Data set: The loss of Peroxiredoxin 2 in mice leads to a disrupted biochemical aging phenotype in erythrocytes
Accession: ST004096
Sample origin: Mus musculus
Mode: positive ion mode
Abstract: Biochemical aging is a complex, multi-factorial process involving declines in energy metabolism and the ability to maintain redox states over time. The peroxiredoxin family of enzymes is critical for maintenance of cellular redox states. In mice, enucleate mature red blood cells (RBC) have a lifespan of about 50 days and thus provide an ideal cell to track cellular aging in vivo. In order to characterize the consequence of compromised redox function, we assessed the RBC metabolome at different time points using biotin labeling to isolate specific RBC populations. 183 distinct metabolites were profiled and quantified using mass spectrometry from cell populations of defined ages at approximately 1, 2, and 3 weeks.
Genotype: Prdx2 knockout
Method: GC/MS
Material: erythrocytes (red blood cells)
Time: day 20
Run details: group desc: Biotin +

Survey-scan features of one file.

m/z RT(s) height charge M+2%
211.0 372 9.0e6 1 9
207.1 372 8.7e6 1 21
147.1 372 7.1e6 1 9
193.1 372 6.6e6 1 23
191.1 372 6.3e6 - -
225.1 372 4.3e6 1 28
91.1 372 3.7e6 - -
131.1 372 2.5e6 - -
71.9 372 2.4e6 - -
205.1 372 2.3e6 - -
115.0 372 2.1e6 - -
59.1 372 2.0e6 1 29
192.1 372 1.9e6 - -
119.0 372 1.9e6 - -
189.1 372 1.9e6 - -
181.0 372 1.7e6 - -
77.0 372 1.5e6 - -
137.0 372 1.5e6 1 -
221.1 372 1.2e6 - -
190.2 372 1.2e6 - -
103.0 372 1.1e6 - -
117.0 372 1.1e6 - -
71.1 372 1.1e6 - -
269.1 372 1.1e6 1 19
151.1 372 1.1e6 1 17
294.7 372 1.0e6 - -
105.0 372 1.0e6 - -
312.4 372 1.0e6 - -
162.2 372 9.0e5 - -
282.2 372 8.2e5 - -
293.1 372 7.2e5 - -
267.0 372 6.5e5 - -
311.5 372 6.1e5 - -
70.1 372 6.0e5 - -
116.1 372 6.0e5 - -
163.1 372 5.9e5 - -
183.0 372 5.3e5 1 -
145.9 372 5.2e5 - -
167.0 372 5.1e5 - -
120.1 372 5.1e5 - -
57.1 372 4.9e5 - -
89.1 372 4.7e5 - -
223.2 372 4.7e5 - -
145.1 372 4.3e5 - -
78.1 372 4.2e5 - -
130.2 372 4.1e5 - -
56.1 372 3.5e5 - -
118.1 372 3.4e5 - -
178.0 372 3.4e5 - -
222.1 372 3.4e5 - -
104.0 372 3.4e5 - -
87.0 372 3.4e5 - -
268.2 372 3.3e5 - -
203.3 372 3.1e5 - -
127.0 374 7.6e5 - -
127.3 374 6.0e5 - -
69.1 374 4.0e5 - -
71.0 374 3.3e5 - -
170.2 374 3.9e5 - -
77.1 385 3.6e5 - -
316.2 385 3.2e5 - -
73.0 385 2.7e6 1 11
72.2 385 3.9e5 - -
142.2 386 1.3e6 1 7
112.1 387 2.6e6 1 -
224.2 387 1.1e6 1 1
56.1 387 9.3e5 - -
98.1 387 7.6e5 1 -
68.1 387 3.7e5 - -
69.1 388 4.4e5 - -
341.1 388 3.6e5 1 -
174.2 390 4.8e5 - -
282.3 392 7.3e5 1 9
72.2 392 3.7e5 - -
73.1 392 1.8e6 1 -
267.1 392 4.7e5 1 5
125.1 392 3.8e5 1 -
97.1 392 3.7e5 - -
56.1 392 3.6e5 - -
77.0 392 3.5e5 - -
213.2 392 3.4e5 1 -
207.1 405 3.3e6 - -
73.0 405 4.9e6 1 7
295.2 405 5.7e5 1 -
209.1 405 4.2e5 1 -
281.1 405 3.5e5 - -
72.0 406 3.5e5 - -
208.1 406 6.6e5 - -
299.1 406 4.1e5 1 4
204.2 415 1.5e6 - -
218.2 415 9.0e5 1 13
147.1 415 6.6e5 - -
205.2 415 4.1e5 - -
73.0 415 1.9e6 1 23
241.2 415 2.0e6 1 10
256.2 415 3.7e5 - -
240.5 415 4.9e5 - -
216.2 422 5.4e5 1 8
72.1 422 4.9e5 - -
112.1 426 7.8e5 1 -
96.1 426 3.9e5 - -
77.0 426 3.3e5 - -
218.2 426 4.3e5 - -
73.1 427 1.3e6 - -
207.1 431 5.1e5 - -
126.1 445 2.4e6 1 -
207.1 451 5.1e5 - -
71.1 465 3.8e5 - -
72.2 465 3.7e5 - -
281.2 465 3.4e5 1 12
92.1 470 3.4e6 1 2
77.0 470 3.8e5 - -
91.1 470 3.6e6 - -
73.0 470 3.3e6 1 7
281.1 470 2.0e6 1 16
147.1 470 1.2e6 1 9
190.3 470 1.0e6 1 9
57.2 470 5.4e5 - -
65.0 470 3.6e5 - -
285.1 470 3.3e5 1 -
133.1 470 3.3e5 - -
90.1 470 3.1e5 - -
207.1 470 8.1e5 1 -
90.6 471 3.2e5 - -
73.0 473 1.1e6 1 -
196.1 485 8.6e6 1 4
73.1 485 3.8e6 1 12
147.1 485 9.0e5 1 9
195.1 485 7.7e5 - -
77.0 485 5.1e5 1 8
270.3 485 3.7e5 - -
72.0 485 3.5e5 - -
147.1 489 8.6e5 1 8
156.1 489 3.3e6 1 4
73.0 489 2.4e6 1 13
230.2 489 3.6e5 - -
155.6 490 5.4e5 - -
73.1 526 7.7e5 - -
142.1 528 3.8e5 1 20
246.2 530 7.9e5 - -
147.1 530 5.7e5 - -
73.1 530 1.3e6 1 23
451.1 545 4.0e5 1 18
92.1 558 3.1e6 1 2
91.1 558 3.0e6 - -
218.3 558 9.2e5 1 -
277.3 561 3.7e6 1 6
292.3 561 1.5e6 1 6
73.0 561 4.9e6 1 10
57.1 561 8.2e5 1 12
221.2 561 7.2e5 1 5
72.2 574 4.7e5 - -
73.1 574 3.4e6 1 14
147.1 574 1.9e6 1 9
227.2 574 1.8e6 1 12
203.2 574 1.4e6 1 7
317.3 574 4.6e5 1 18
128.1 574 3.8e5 - -
126.2 574 3.7e5 - -
156.1 574 3.5e5 1 -
73.0 583 1.1e7 1 -
271.3 583 7.2e6 1 -
132.1 583 2.0e6 1 5
131.1 583 1.4e6 - -
69.1 583 7.8e5 - -
270.3 583 5.6e5 - -
201.2 583 4.6e5 1 7
76.0 583 4.5e5 - -
227.2 583 4.1e5 1 -
56.2 583 3.6e5 - -
143.2 583 3.5e5 - -
83.1 583 3.4e5 - -
117.0 583 7.2e6 1 5
75.0 583 6.2e6 1 6
129.1 583 2.9e6 1 -
145.1 583 1.8e6 1 -
55.1 583 1.8e6 1 -
116.2 583 1.1e6 - -
57.1 583 5.6e5 - -
72.0 583 4.6e5 - -
144.3 583 3.6e5 - -
299.1 584 4.4e5 1 23
299.2 585 5.7e5 1 17
357.3 585 3.3e5 1 15
72.5 589 3.2e5 - -
253.1 590 7.6e5 1 14
156.1 591 6.9e5 - -
155.2 591 4.8e5 - -
73.1 591 9.7e5 - -
387.2 602 4.3e5 1 24
299.1 602 1.4e6 - -
300.1 602 1.0e6 - -
357.2 602 8.2e5 1 20
211.1 602 7.3e5 1 23
315.2 602 5.1e5 1 16
301.1 602 4.5e5 - -
224.2 602 3.3e5 - -
328.2 602 3.2e5 1 16
73.0 602 1.8e7 1 9
218.1 602 1.7e7 1 7
